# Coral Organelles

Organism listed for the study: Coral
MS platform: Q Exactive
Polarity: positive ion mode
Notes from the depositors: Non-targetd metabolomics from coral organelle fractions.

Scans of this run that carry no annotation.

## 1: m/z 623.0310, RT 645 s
540.0034 | 100.0; 623.0352 | 43.2; 477.9917 | 35.2; 413.9778 | 24.4; 158.9659 | 23.5; 475.9887 | 18.3; 269.9378 | 17.2; 558.0082 | 15.3; 331.9522 | 14.8; 125.9954 | 13.4; 478.9985 | 13.1; 455.9797 | 11.2; 415.9756 | 11.1; 352.9665 | 10.3; 373.9145 | 8.9; 520.0030 | 8.4; 237.1293 | 8.3; 319.1849 | 8.1

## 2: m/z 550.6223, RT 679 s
550.6237 | 100.0; 176.0642 | 10.9; 283.9653 | 8.9; 277.0869 | 8.5; 369.1581 | 7.5; 193.0868 | 6.9; 333.1440 | 6.9; 204.0373 | 6.6; 179.0752 | 6.2; 284.0257 | 6.0; 158.9658 | 5.9; 163.0328 | 5.7; 245.1133 | 5.7; 120.9903 | 5.4; 211.0696 | 5.4; 337.1473 | 5.4

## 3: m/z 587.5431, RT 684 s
587.5486 | 100.0; 158.9674 | 9.4; 205.0444 | 7.6; 287.0715 | 5.3; 584.5762 | 4.6; 268.0371 | 4.5; 292.9627 | 4.4; 519.2597 | 4.4; 191.0351 | 4.2; 585.5278 | 4.1; 341.1585 | 4.1; 162.0485 | 4.0; 263.1601 | 4.0; 327.1302 | 4.0; 198.1033 | 4.0; 123.0400 | 3.8; 283.2581 | 3.8; 339.1787 | 3.8

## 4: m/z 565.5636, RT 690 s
282.2780 | 100.0; 310.3096 | 99.0; 311.3102 | 22.6; 281.2969 | 15.7; 158.9652 | 14.9; 327.3384 | 13.3; 283.2804 | 12.0; 309.3249 | 11.9; 299.3035 | 10.6; 226.9511 | 9.0; 284.2866 | 5.3; 327.3028 | 4.3; 282.2315 | 4.0; 300.3093 | 4.0; 311.3518 | 3.5; 565.5655 | 3.1; 238.1168 | 2.9; 194.9878 | 2.8

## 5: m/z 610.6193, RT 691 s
282.2764 | 100.0; 310.3085 | 74.6; 299.3033 | 39.3; 327.3361 | 33.1; 309.3267 | 28.6; 311.3123 | 23.5; 281.2939 | 18.1; 566.5632 | 12.4; 283.2744 | 8.9; 282.2420 | 6.5; 565.5569 | 5.1; 300.3098 | 4.8; 328.3376 | 4.8; 309.1913 | 4.6; 325.1388 | 4.2; 351.1837 | 4.2; 421.2155 | 3.4; 272.0181 | 3.4

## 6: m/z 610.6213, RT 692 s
282.2785 | 100.0; 310.3098 | 91.9; 281.2944 | 27.7; 327.3318 | 27.4; 299.3026 | 24.4; 309.3271 | 23.4; 283.2837 | 15.7; 311.3112 | 13.7; 565.5674 | 8.0; 565.5380 | 6.9; 310.2625 | 6.3; 282.2444 | 5.8; 328.3376 | 5.0; 120.9920 | 3.8; 284.2771 | 3.5; 160.0407 | 3.4; 240.9920 | 3.4; 269.0571 | 3.2

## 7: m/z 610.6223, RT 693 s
310.3100 | 100.0; 282.2784 | 58.9; 299.3043 | 45.0; 327.3336 | 39.9; 309.3239 | 33.8; 281.2925 | 26.5; 311.3122 | 24.1; 565.5649 | 12.5; 328.3440 | 10.4; 283.2749 | 7.7; 226.9521 | 7.6; 158.9654 | 7.4; 284.2927 | 7.2; 608.5418 | 5.6; 203.0713 | 5.5; 236.1112 | 5.5; 175.0284 | 5.2; 309.1276 | 5.2

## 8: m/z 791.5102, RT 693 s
587.5485 | 100.0; 588.5549 | 52.6; 226.9516 | 26.3; 158.9598 | 15.6; 518.1346 | 8.3; 404.9845 | 8.2; 657.2996 | 7.0; 299.0491 | 6.9; 133.1085 | 6.6; 184.9745 | 6.4; 217.9271 | 6.4; 587.3914 | 6.4; 209.0742 | 6.3; 321.9629 | 6.0; 500.0629 | 5.7; 228.9590 | 5.4; 588.4811 | 5.4; 530.0139 | 5.3

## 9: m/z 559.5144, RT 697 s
559.5140 | 100.0; 151.0760 | 10.2; 176.0677 | 8.3; 321.1331 | 7.9; 381.1873 | 7.0; 176.0956 | 6.0; 421.1581 | 6.0; 557.3940 | 6.0; 199.8729 | 5.6; 216.9064 | 5.4; 319.0414 | 5.2; 423.0044 | 5.2; 323.1413 | 5.1; 132.9859 | 5.0; 259.1355 | 5.0; 163.0815 | 4.7; 236.2226 | 4.6

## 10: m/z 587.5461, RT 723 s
587.5494 | 100.0; 158.9632 | 15.4; 226.9523 | 8.4; 205.0451 | 8.3; 517.0011 | 8.3; 193.0104 | 7.9; 392.0328 | 7.1; 186.9977 | 7.0; 204.0023 | 6.5; 212.9936 | 6.3; 148.0017 | 6.2; 165.0532 | 6.2; 249.0733 | 6.0; 260.8554 | 6.0; 161.0195 | 5.9; 176.0283 | 5.8; 192.0691 | 5.6; 299.0667 | 5.5

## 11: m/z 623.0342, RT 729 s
540.0076 | 100.0; 623.0305 | 90.6; 477.9881 | 40.0; 475.9948 | 28.1; 558.0181 | 23.9; 393.9677 | 22.3; 455.9938 | 22.0; 540.9983 | 11.7; 415.9834 | 11.5; 413.9863 | 10.0; 352.9474 | 9.9; 351.9579 | 9.1; 331.9595 | 8.8; 309.9569 | 8.5; 329.9580 | 8.2; 349.9514 | 8.1; 457.9891 | 7.5; 478.9723 | 6.9

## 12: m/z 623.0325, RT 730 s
540.0065 | 100.0; 623.0332 | 70.4; 558.0166 | 37.6; 477.9916 | 35.1; 393.9710 | 19.7; 455.9884 | 19.4; 475.9986 | 18.2; 413.9780 | 17.7; 351.9560 | 17.4; 331.9515 | 12.2; 415.9787 | 9.2; 541.0001 | 8.8; 457.9834 | 8.4; 289.9412 | 7.9; 395.9672 | 7.3; 478.9937 | 7.0; 353.9510 | 6.1; 349.9699 | 6.1

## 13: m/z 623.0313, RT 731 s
540.0031 | 100.0; 623.0320 | 96.2; 477.9871 | 47.4; 558.0183 | 43.5; 393.9731 | 40.3; 475.9951 | 36.5; 455.9841 | 24.7; 226.9513 | 24.3; 331.9508 | 23.8; 415.9703 | 15.7; 540.9996 | 14.8; 351.9602 | 12.5; 216.9216 | 10.3; 289.9485 | 9.1; 269.9303 | 8.6; 373.9627 | 8.6; 292.9249 | 7.8; 413.9622 | 7.6

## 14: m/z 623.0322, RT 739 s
540.0092 | 100.0; 623.0331 | 80.9; 558.0150 | 39.6; 477.9890 | 31.5; 393.9711 | 23.4; 475.9944 | 19.3; 331.9535 | 15.7; 455.9874 | 15.4; 415.9720 | 15.0; 351.9603 | 12.4; 413.9729 | 11.3; 541.0094 | 11.0; 289.9409 | 7.5; 204.9757 | 7.3; 291.9369 | 6.6; 333.9482 | 6.4; 290.9272 | 6.3; 248.9793 | 6.1

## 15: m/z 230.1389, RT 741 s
230.1406 | 100.0; 124.0874 | 41.1; 107.0612 | 24.5; 149.0807 | 17.2; 148.0878 | 15.0; 189.1109 | 12.2; 150.9559 | 10.4; 118.9662 | 9.2; 120.9791 | 4.9; 151.9613 | 2.6; 172.0935 | 2.6; 190.0968 | 2.5; 146.0738 | 2.5; 119.9718 | 2.2; 152.9538 | 2.1; 186.1188 | 2.1; 125.0902 | 2.1; 173.0947 | 2.1

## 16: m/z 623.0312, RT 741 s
540.0090 | 100.0; 623.0375 | 97.1; 477.9942 | 45.5; 393.9712 | 23.5; 475.9949 | 21.9; 558.0204 | 21.3; 413.9793 | 19.5; 455.9918 | 18.9; 331.9545 | 16.2; 415.9709 | 14.8; 541.0112 | 12.1; 289.9417 | 10.4; 457.9865 | 7.5; 351.9624 | 6.4; 373.9634 | 6.2; 287.9525 | 6.1; 353.9594 | 6.0; 269.9346 | 5.7

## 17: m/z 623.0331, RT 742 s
623.0308 | 100.0; 540.0045 | 99.5; 477.9886 | 42.8; 558.0144 | 38.2; 475.9899 | 26.6; 393.9684 | 24.7; 455.9836 | 23.2; 415.9707 | 16.3; 541.0098 | 15.7; 331.9522 | 15.0; 413.9737 | 14.1; 269.9382 | 8.4; 291.9370 | 7.9; 351.9619 | 7.5; 354.9359 | 6.0; 290.9269 | 5.9; 353.9539 | 5.3; 333.9527 | 5.1

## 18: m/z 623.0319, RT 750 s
540.0057 | 100.0; 623.0319 | 94.8; 477.9894 | 42.9; 558.0165 | 35.3; 393.9686 | 26.1; 475.9931 | 20.8; 455.9874 | 18.8; 413.9760 | 13.5; 541.0092 | 12.5; 415.9718 | 12.2; 331.9541 | 12.1; 351.9606 | 7.6; 457.9811 | 5.8; 289.9436 | 5.4; 269.9354 | 5.3; 559.0190 | 4.6; 353.9533 | 4.4; 287.9472 | 4.3

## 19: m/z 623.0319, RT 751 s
540.0057 | 100.0; 623.0324 | 86.7; 477.9886 | 39.9; 558.0173 | 34.1; 393.9702 | 25.5; 475.9947 | 23.7; 455.9870 | 21.3; 415.9719 | 15.8; 413.9758 | 12.8; 541.0068 | 12.6; 331.9535 | 12.1; 351.9583 | 9.4; 289.9442 | 8.4; 457.9824 | 6.2; 395.9656 | 5.3; 269.9352 | 5.2; 353.9554 | 5.0; 478.9876 | 4.8

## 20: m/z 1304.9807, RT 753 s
701.9624 | 100.0; 703.9677 | 47.3; 1304.9834 | 22.1; 683.9548 | 19.4; 702.9604 | 17.3; 704.9640 | 8.4; 711.9449 | 7.4; 622.0361 | 7.1; 685.9555 | 6.2; 703.8821 | 5.6; 711.9884 | 4.4; 705.9914 | 3.3; 724.9955 | 3.3; 713.9608 | 3.0; 739.9866 | 3.0; 887.1989 | 2.7; 1295.8868 | 2.5; 1200.1340 | 2.5

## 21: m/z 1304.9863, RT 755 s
701.9694 | 100.0; 703.9663 | 43.0; 683.9591 | 23.7; 1304.9985 | 13.8; 702.9773 | 13.0; 685.9389 | 9.6; 704.9629 | 8.5; 711.9694 | 8.4; 713.9780 | 7.1; 724.9879 | 6.5; 705.9792 | 5.1; 1278.1133 | 5.1; 701.8522 | 4.7; 622.0328 | 3.9; 282.8836 | 3.7; 681.9790 | 3.2; 1300.4678 | 3.2; 1299.6356 | 3.0

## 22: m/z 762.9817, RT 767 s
677.9600 | 100.0; 695.9761 | 93.0; 721.9555 | 89.3; 540.0042 | 51.9; 602.0236 | 50.4; 739.9653 | 43.3; 598.0103 | 35.8; 722.9598 | 32.3; 678.9678 | 25.7; 693.9741 | 25.4; 666.9687 | 23.4; 477.9799 | 20.0; 737.9709 | 16.4; 740.9669 | 15.9; 518.0025 | 15.5; 564.0327 | 13.3; 455.9917 | 13.2; 696.9744 | 12.7

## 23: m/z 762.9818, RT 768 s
677.9628 | 100.0; 695.9790 | 51.2; 721.9552 | 48.7; 602.0202 | 47.5; 739.9578 | 39.5; 540.0040 | 24.9; 598.0118 | 22.5; 696.9780 | 17.9; 622.0419 | 16.4; 695.9249 | 15.3; 582.0112 | 13.6; 475.9999 | 13.5; 693.9578 | 13.0; 478.0020 | 12.9; 722.9357 | 10.2; 719.9576 | 10.1; 678.9777 | 9.4; 647.9623 | 9.3

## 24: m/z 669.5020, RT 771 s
622.0272 | 100.0; 623.0321 | 20.7; 602.0245 | 11.2; 624.0365 | 4.2; 540.0056 | 3.6; 477.9911 | 2.7; 298.9133 | 2.3; 621.9276 | 2.3; 239.0432 | 1.8; 266.9093 | 1.8; 626.5533 | 1.6; 533.6539 | 1.6; 393.9646 | 1.5; 139.9866 | 1.5; 606.6037 | 1.5

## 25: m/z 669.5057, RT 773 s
622.0287 | 100.0; 623.0292 | 17.2; 602.0182 | 10.2; 621.9562 | 9.3; 539.9987 | 6.0; 648.9869 | 4.0; 582.0044 | 3.1; 573.2169 | 2.7; 591.5866 | 2.6; 624.0364 | 2.6; 475.9916 | 2.5; 311.9500 | 2.4; 622.9816 | 2.4; 584.1307 | 2.3; 403.7664 | 2.2; 289.9526 | 2.1; 505.3058 | 2.1; 554.0518 | 2.1

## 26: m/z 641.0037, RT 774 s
602.0306 | 100.0; 622.0183 | 60.3; 601.9833 | 35.7; 641.0026 | 28.9; 168.9447 | 28.0; 486.2853 | 25.5; 582.0093 | 24.6; 489.3011 | 22.2; 442.9884 | 21.5; 522.0035 | 21.2; 616.7514 | 20.6; 256.9209 | 19.7; 455.9858 | 19.7; 542.0357 | 18.8; 539.9926 | 18.2; 478.7521 | 17.5; 593.7492 | 17.2; 615.1074 | 17.2

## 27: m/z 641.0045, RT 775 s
602.0342 | 100.0; 622.0181 | 26.0; 603.0568 | 22.1; 381.7978 | 20.7; 603.0143 | 20.5; 640.9957 | 17.1; 162.9069 | 15.3; 193.1237 | 13.4; 505.1703 | 12.8; 518.0036 | 12.5; 532.7916 | 12.3; 585.7685 | 12.1; 621.3516 | 12.1

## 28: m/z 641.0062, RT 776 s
602.0220 | 100.0; 640.9990 | 16.2; 300.9836 | 13.8; 603.0273 | 13.8; 622.0222 | 12.4; 467.7368 | 11.2; 112.0532 | 10.0; 499.6746 | 10.0; 617.9754 | 10.0; 102.9708 | 9.4; 135.1169 | 9.1; 455.9919 | 8.1; 540.0104 | 7.9

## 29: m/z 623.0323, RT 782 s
540.0054 | 100.0; 623.0320 | 84.8; 477.9885 | 37.4; 558.0170 | 33.1; 475.9940 | 21.9; 393.9707 | 20.4; 455.9855 | 18.1; 413.9752 | 14.8; 415.9734 | 12.6; 331.9524 | 11.5; 541.0073 | 11.4; 351.9595 | 9.0; 289.9453 | 7.4; 457.9808 | 5.9; 353.9548 | 5.6; 478.9904 | 5.2; 395.9660 | 4.9; 269.9363 | 4.6

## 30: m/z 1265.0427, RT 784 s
644.0113 | 100.0; 622.0376 | 27.7; 645.0054 | 22.5; 643.9440 | 8.8; 623.6456 | 5.4; 623.0441 | 5.2; 1045.0304 | 5.0

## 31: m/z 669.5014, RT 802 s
622.0288 | 100.0; 623.0369 | 17.9; 602.0129 | 12.6; 540.0067 | 7.6; 621.9257 | 5.4; 641.0041 | 4.7; 601.8991 | 4.2; 511.8305 | 3.4; 137.1375 | 3.4; 361.9534 | 3.3; 369.8665 | 3.2

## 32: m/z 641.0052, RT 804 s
602.0292 | 100.0; 582.0062 | 12.8; 603.0133 | 11.9; 622.0342 | 8.1; 268.9668 | 8.0; 386.8106 | 8.0; 393.9698 | 7.6; 518.0092 | 7.3; 530.7069 | 7.0; 638.6677 | 6.7; 562.0035 | 6.5; 436.0075 | 6.3

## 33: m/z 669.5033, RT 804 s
622.0287 | 100.0; 623.0286 | 23.8; 602.0283 | 10.6; 624.0357 | 9.3; 540.0028 | 8.1; 641.0392 | 5.8; 601.9935 | 5.7; 603.0328 | 4.5; 640.9983 | 4.3; 182.9680 | 4.2; 620.8591 | 3.0; 431.9360 | 2.9; 487.6955 | 2.9; 520.0042 | 2.9

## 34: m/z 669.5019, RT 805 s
622.0355 | 100.0; 623.0306 | 13.6; 602.0223 | 12.9; 540.0088 | 11.6; 621.9452 | 9.0; 641.0332 | 7.3; 649.9883 | 6.0; 641.5286 | 6.0; 462.8290 | 4.6; 541.6772 | 4.3; 167.0204 | 4.1; 525.2493 | 3.8; 311.9529 | 3.7; 434.8259 | 3.6; 299.1101 | 3.5; 425.1627 | 3.3

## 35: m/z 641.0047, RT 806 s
602.0305 | 100.0; 641.0002 | 13.5; 603.0263 | 11.7; 540.0049 | 9.4; 601.9577 | 8.9; 582.0165 | 7.4; 455.9787 | 5.8; 519.0109 | 5.3; 516.9611 | 4.7; 266.9411 | 4.6; 540.8347 | 4.6

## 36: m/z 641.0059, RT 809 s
602.0219 | 100.0; 641.0038 | 11.3; 518.0085 | 9.5; 220.9668 | 5.0; 572.8240 | 4.9; 539.0502 | 4.9; 290.9822 | 4.7; 601.6742 | 4.7; 267.9238 | 4.3; 603.0271 | 4.2; 475.9980 | 4.2; 622.0243 | 4.2; 537.9918 | 4.0; 601.9598 | 3.9; 298.9294 | 3.7

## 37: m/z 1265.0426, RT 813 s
644.0104 | 100.0; 645.0168 | 20.9; 622.0344 | 10.4; 646.0101 | 6.6; 1003.6305 | 5.8; 647.9683 | 5.6; 550.7887 | 4.5; 580.8236 | 4.3

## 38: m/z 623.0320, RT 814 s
540.0062 | 100.0; 623.0316 | 86.2; 477.9887 | 41.9; 558.0159 | 34.3; 393.9704 | 25.2; 475.9928 | 23.9; 455.9878 | 19.9; 415.9716 | 15.7; 413.9751 | 14.9; 541.0076 | 12.8; 331.9543 | 12.2; 351.9586 | 9.7; 289.9429 | 6.9; 457.9824 | 5.6; 353.9554 | 5.1; 333.9474 | 5.0; 559.0189 | 4.9; 478.9858 | 4.7

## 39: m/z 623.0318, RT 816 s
540.0057 | 100.0; 623.0314 | 85.9; 477.9882 | 39.1; 558.0158 | 35.4; 393.9696 | 24.6; 475.9919 | 24.4; 455.9860 | 20.5; 413.9767 | 17.2; 415.9695 | 13.8; 541.0074 | 13.2; 331.9533 | 13.0; 351.9602 | 9.2; 289.9407 | 7.3; 457.9855 | 6.9; 478.9846 | 5.3; 290.9289 | 5.1; 353.9537 | 4.9; 559.0186 | 4.4

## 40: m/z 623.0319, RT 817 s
540.0056 | 100.0; 623.0322 | 94.5; 477.9886 | 39.4; 558.0156 | 34.0; 475.9932 | 24.1; 393.9692 | 23.8; 455.9873 | 20.7; 413.9749 | 16.4; 415.9712 | 13.9; 331.9529 | 12.6; 541.0074 | 12.2; 351.9597 | 8.8; 289.9430 | 7.1; 373.9634 | 5.8; 457.9832 | 5.6; 559.0181 | 4.8; 395.9671 | 4.7; 478.9892 | 4.5

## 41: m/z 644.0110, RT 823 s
602.0233 | 100.0; 644.0046 | 69.1; 603.0179 | 17.9; 543.0074 | 11.9; 538.0099 | 10.2; 477.9883 | 9.9; 582.0275 | 8.9; 617.9817 | 8.0; 297.2863 | 7.7; 455.9652 | 7.7; 456.9942 | 7.7; 358.9915 | 7.0; 209.9630 | 6.6; 475.9939 | 6.6; 584.0263 | 6.1; 269.9246 | 5.9; 473.9752 | 5.9; 637.9848 | 5.9

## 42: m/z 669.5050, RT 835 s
622.0300 | 100.0; 602.0269 | 18.9; 623.0294 | 14.0; 540.0167 | 9.5; 603.0125 | 8.1; 558.0086 | 7.7; 478.0018 | 7.3; 558.0389 | 7.0; 581.9961 | 6.4; 422.8739 | 6.2; 415.9545 | 6.0; 476.0132 | 5.7; 413.9286 | 5.4; 428.9420 | 5.3; 518.9990 | 5.3; 653.9585 | 5.2; 582.0479 | 5.0; 622.1975 | 4.6

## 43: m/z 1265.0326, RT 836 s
644.0126 | 100.0; 645.0111 | 11.7; 646.0014 | 10.0; 622.0358 | 8.2; 561.6929 | 4.3; 498.7569 | 3.6

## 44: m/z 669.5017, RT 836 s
622.0302 | 100.0; 602.0220 | 26.9; 539.9986 | 18.5; 623.0324 | 15.9; 624.0349 | 7.0; 582.0216 | 6.6; 562.0071 | 6.2; 136.1270 | 5.8; 422.8597 | 5.4; 393.9732 | 5.3; 603.0522 | 5.0; 371.1131 | 4.9; 432.0264 | 4.9; 455.9811 | 4.8; 402.2634 | 4.5; 599.9464 | 4.5; 411.9655 | 4.3; 638.9866 | 4.3

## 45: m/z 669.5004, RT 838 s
622.0261 | 100.0; 602.0194 | 30.7; 623.0384 | 24.8; 540.0074 | 14.0; 297.9918 | 8.0; 624.0060 | 7.6; 582.0304 | 6.7; 559.0281 | 6.5; 558.0258 | 5.7; 520.0306 | 5.0; 621.9006 | 4.8; 394.1175 | 4.6; 660.9890 | 4.6; 397.0236 | 4.4; 597.1646 | 4.2; 640.9877 | 4.2; 519.9958 | 4.1

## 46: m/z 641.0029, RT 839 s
602.0233 | 100.0; 603.0228 | 22.3; 640.9951 | 16.9; 582.0045 | 9.2; 637.9657 | 7.8; 542.0120 | 6.5; 435.9786 | 6.0; 562.0031 | 6.0; 248.9776 | 5.0; 518.0096 | 4.7; 269.9274 | 4.5; 630.9622 | 4.4; 125.9915 | 4.3; 311.9354 | 4.2

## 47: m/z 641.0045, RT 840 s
602.0220 | 100.0; 603.0210 | 14.7; 539.9872 | 7.4; 517.9974 | 4.6; 520.9883 | 4.4; 539.0123 | 4.4; 641.0079 | 4.2; 168.9496 | 3.9; 601.7649 | 3.8; 347.7648 | 3.6; 581.9956 | 3.6; 317.9935 | 3.5; 333.9927 | 3.5; 170.9713 | 3.3; 477.4580 | 3.3; 285.9905 | 3.1; 251.9467 | 3.1
